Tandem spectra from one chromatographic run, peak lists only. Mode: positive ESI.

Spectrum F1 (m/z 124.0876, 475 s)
(83.0601, 15), (107.0617, 7), (124.0888, 1000)

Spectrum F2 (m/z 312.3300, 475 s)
(90.9762, 69), (109.1037, 60), (117.0720, 46), (148.0869, 42), (149.0627, 265), (168.0474, 65), (169.0138, 46), (172.0912, 69), (184.8555, 42), (196.0890, 48), (226.9533, 38), (247.2449, 48), (268.1180, 50), (270.2846, 100), (271.1265, 44), (271.2869, 83), (279.2361, 33), (312.3302, 1000)

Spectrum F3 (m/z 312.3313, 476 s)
(88.0769, 78), (118.9379, 41), (125.1360, 52), (128.0653, 74), (135.0806, 54), (143.0705, 46), (148.0795, 57), (149.0611, 139), (164.8793, 57), (181.0925, 54), (184.8935, 35), (229.1350, 48), (230.1380, 41), (245.0377, 35), (265.2556, 65), (270.2862, 163), (271.1102, 59), (272.2796, 46), (284.8652, 69), (295.2018, 69), (310.3282, 63), (312.3309, 1000)

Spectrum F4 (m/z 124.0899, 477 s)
(83.0452, 5), (83.0608, 12), (107.0638, 12), (108.0319, 6), (124.0890, 1000)

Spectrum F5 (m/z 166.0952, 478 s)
(84.0458, 34), (124.0890, 1000), (125.0762, 99), (148.0894, 85)

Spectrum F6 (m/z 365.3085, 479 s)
(80.9503, 138), (107.9601, 117), (158.9653, 314), (161.0273, 138), (168.0438, 144), (187.1424, 149), (235.2487, 128), (235.7822, 128), (238.1266, 128), (239.0950, 106), (249.9965, 192), (278.8101, 144), (307.1990, 106), (320.8706, 106), (329.1866, 106), (330.1554, 128), (344.9910, 106), (363.0051, 117), (363.1407, 192), (363.1718, 112), (363.1996, 117), (365.3081, 1000)

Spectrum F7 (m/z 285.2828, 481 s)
(75.0432, 71), (80.9487, 117), (85.1040, 184), (89.0612, 77), (95.0860, 74), (97.0663, 117), (99.1206, 144), (103.0773, 169), (107.0899, 95), (113.1352, 80), (117.0895, 181), (119.0570, 74), (130.0840, 101), (159.0966, 86), (172.1043, 80), (214.9916, 101), (216.9305, 107), (218.9343, 80), (226.1211, 80), (247.2271, 71), (247.2485, 86), (285.2827, 1000)

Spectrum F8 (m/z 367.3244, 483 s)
(172.2145, 6), (230.1506, 6), (337.1003, 5), (363.1224, 5), (364.2130, 5), (365.0836, 7), (365.1419, 105), (365.1924, 11), (365.2843, 11), (367.3230, 1000)

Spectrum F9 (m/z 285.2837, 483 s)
(83.0869, 165), (85.0999, 96), (86.1054, 99), (89.0617, 162), (97.0633, 99), (97.1024, 75), (117.0920, 81), (135.1060, 93), (139.0793, 93), (147.0542, 72), (153.1368, 87), (164.1501, 90), (185.1591, 81), (187.1742, 87), (195.1764, 84), (205.1815, 102), (210.0892, 99), (211.2083, 81), (240.2744, 72), (242.8846, 123), (253.1362, 84), (285.2845, 1000)

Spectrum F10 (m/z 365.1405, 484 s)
(82.9487, 32), (137.0671, 68), (140.0726, 47), (158.9674, 24), (184.0772, 32), (191.0646, 26), (200.8673, 48), (221.0590, 48), (226.9535, 69), (237.1214, 24), (255.0134, 27), (261.1568, 71), (320.8337, 27), (320.8763, 32), (341.2538, 30), (347.2829, 27), (363.1869, 68), (363.2242, 68), (363.3213, 39), (365.1429, 1000)

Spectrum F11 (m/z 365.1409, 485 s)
(90.9787, 114), (100.0855, 73), (113.0344, 73), (149.1329, 82), (151.0970, 95), (152.1048, 89), (158.9655, 177), (169.0397, 114), (184.8951, 82), (226.9553, 127), (255.1904, 79), (263.1958, 76), (300.2094, 54), (309.2852, 79), (310.8402, 73), (316.2041, 92), (319.3062, 95), (322.2714, 57), (357.3066, 92), (365.1408, 1000)

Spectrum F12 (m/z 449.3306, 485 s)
(83.0590, 72), (135.0038, 110), (157.1194, 120), (168.0362, 69), (186.8898, 103), (187.0441, 161), (193.0875, 69), (194.8397, 69), (211.1034, 89), (227.1298, 86), (263.0087, 96), (337.2238, 110), (389.3352, 100), (407.0023, 86), (430.3741, 93), (442.1116, 76), (447.2167, 72), (447.2497, 89), (447.2968, 268), (447.3697, 89), (447.4103, 113), (449.3362, 1000)

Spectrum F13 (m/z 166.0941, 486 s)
(80.9513, 39), (84.0446, 30), (107.0662, 68), (124.0881, 1000), (125.0719, 57), (125.0919, 41), (133.0651, 34), (148.0870, 143)

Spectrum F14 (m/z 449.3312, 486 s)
(87.0863, 55), (101.1171, 55), (104.0097, 67), (133.0872, 67), (165.0916, 65), (197.0476, 43), (225.1111, 41), (252.8778, 46), (255.9349, 41), (295.1508, 46), (320.8681, 55), (324.8730, 53), (390.3465, 65), (395.2388, 72), (395.3335, 43), (401.3884, 46), (402.2702, 60), (430.3926, 53), (431.4040, 53), (440.8219, 50), (447.2821, 130), (449.3309, 1000)

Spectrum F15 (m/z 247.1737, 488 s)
(80.9502, 59), (107.9647, 57), (107.9915, 71), (124.0892, 1000), (125.0915, 237), (126.0233, 38), (144.9323, 47), (148.0894, 163), (150.0670, 47), (163.8999, 81), (165.1232, 66), (189.1139, 71), (204.1147, 40), (206.1345, 50), (207.1258, 116), (208.1501, 38), (247.1727, 225)

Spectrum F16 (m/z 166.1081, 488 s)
(83.0594, 48), (84.0467, 35), (107.0622, 62), (123.0662, 35), (124.0895, 1000), (125.0854, 142), (136.9791, 37), (148.0923, 35), (149.0743, 35)

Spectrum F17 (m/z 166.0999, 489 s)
(81.0390, 43), (83.0617, 53), (84.0366, 19), (85.0378, 20), (108.0638, 28), (109.0777, 24), (124.0878, 577), (125.0911, 106), (147.0925, 23), (148.0883, 51), (149.0747, 23), (150.0821, 22), (166.1018, 1000)

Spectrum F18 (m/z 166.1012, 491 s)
(81.0334, 42), (84.0503, 43), (85.0422, 30), (109.0679, 34), (120.0693, 30), (121.0742, 26), (124.0899, 795), (125.0878, 163), (125.1122, 26), (147.9351, 33), (148.0863, 129), (150.0711, 40), (166.0997, 1000)

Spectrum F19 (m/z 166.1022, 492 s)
(84.0453, 56), (87.0469, 36), (107.0608, 37), (108.0644, 27), (123.8830, 27), (124.0559, 48), (124.0890, 724), (125.0466, 31), (125.0745, 130), (125.0921, 124), (125.9503, 25), (126.0560, 32), (148.0891, 129), (149.0781, 41), (151.0181, 56), (166.1007, 1000)

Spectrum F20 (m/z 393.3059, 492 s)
(95.0868, 68), (113.0576, 61), (116.8765, 55), (121.0204, 92), (148.0168, 55), (149.0259, 1000), (150.0289, 191), (167.0363, 119), (173.0823, 123), (179.0544, 65), (188.9815, 61), (190.0509, 65), (195.1227, 75), (239.0841, 55), (270.1045, 72), (279.1604, 61), (292.1420, 92), (294.3222, 85), (337.1052, 96), (377.3317, 116), (391.2997, 136), (393.3018, 737)

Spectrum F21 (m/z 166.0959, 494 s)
(83.0600, 38), (107.0612, 35), (124.0891, 1000), (125.0763, 103), (134.0654, 42), (148.0877, 158), (149.0857, 106)

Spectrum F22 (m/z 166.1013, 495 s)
(83.0607, 71), (107.0628, 77), (124.0888, 944), (125.0735, 34), (125.0975, 93), (148.0935, 30), (149.1110, 39), (150.0756, 34), (166.1005, 1000)

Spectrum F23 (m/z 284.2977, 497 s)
(90.9776, 48), (95.0871, 57), (97.1051, 74), (116.9786, 54), (123.1194, 57), (136.0146, 57), (153.9687, 57), (160.0927, 65), (168.1782, 59), (173.1161, 88), (186.1103, 48), (209.1949, 68), (216.9249, 51), (226.0727, 76), (227.0836, 54), (235.9000, 54), (237.0121, 74), (267.1772, 57), (267.3017, 51), (279.9071, 116), (284.2986, 1000)

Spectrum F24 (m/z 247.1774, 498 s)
(106.0890, 52), (124.0478, 59), (124.0879, 1000), (125.0853, 59), (148.0913, 72), (164.9684, 42), (165.1115, 99), (187.0826, 42), (187.1308, 59), (188.9962, 57), (206.1483, 59)

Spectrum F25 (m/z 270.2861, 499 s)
(125.0356, 29), (199.1626, 31), (213.1221, 35), (217.1942, 25), (226.1017, 58), (230.1441, 102), (231.1140, 21), (231.1470, 27), (236.8915, 23), (246.7844, 23), (252.2057, 32), (253.1645, 23), (266.9572, 36), (270.2845, 1000)

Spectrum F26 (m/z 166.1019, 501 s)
(84.0544, 27), (107.0648, 40), (108.0057, 26), (124.0898, 708), (125.0733, 121), (125.0957, 115), (126.0795, 24), (138.1070, 32), (139.1005, 23), (148.0904, 30), (150.0694, 47), (166.1010, 1000)

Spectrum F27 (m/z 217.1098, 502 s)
(80.9498, 100), (90.9750, 55), (158.0698, 73), (158.0999, 86), (177.0677, 62), (217.1097, 1000)

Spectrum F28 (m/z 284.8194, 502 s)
(84.0807, 758), (85.1029, 1000), (95.0881, 758), (111.1201, 728), (112.1030, 697), (113.1369, 546), (170.0383, 819), (203.1493, 546), (217.0977, 940), (218.9289, 728), (228.1028, 758), (251.9128, 697), (279.9115, 788), (283.1587, 546), (283.1977, 758), (283.2766, 515)

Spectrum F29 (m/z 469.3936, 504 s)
(87.0446, 191), (90.9799, 185), (137.1376, 129), (151.0726, 174), (162.9110, 135), (173.9845, 129), (180.1356, 129), (184.8746, 146), (184.8937, 247), (200.9252, 157), (210.1153, 124), (216.9330, 112), (270.3216, 169), (295.3289, 135), (309.9122, 163), (319.2050, 141), (327.3728, 197), (342.1139, 197), (393.3866, 169), (400.9178, 141), (466.5432, 376), (469.3947, 1000)

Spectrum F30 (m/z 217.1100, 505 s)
(80.9494, 144), (82.9520, 103), (97.8817, 129), (175.1080, 67), (201.1089, 76), (217.1081, 1000)

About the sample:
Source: Homo sapiens
Instrument: impact
Study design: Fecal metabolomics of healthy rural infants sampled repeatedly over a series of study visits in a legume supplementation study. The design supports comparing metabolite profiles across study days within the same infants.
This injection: extract: ethanol-water (9:1); time: day 0; method: C18 reverse phase, ESI positive, Maxis Impact HD; clinical group: healthy; material: feces
Study: Malawi Legume Study
MassIVE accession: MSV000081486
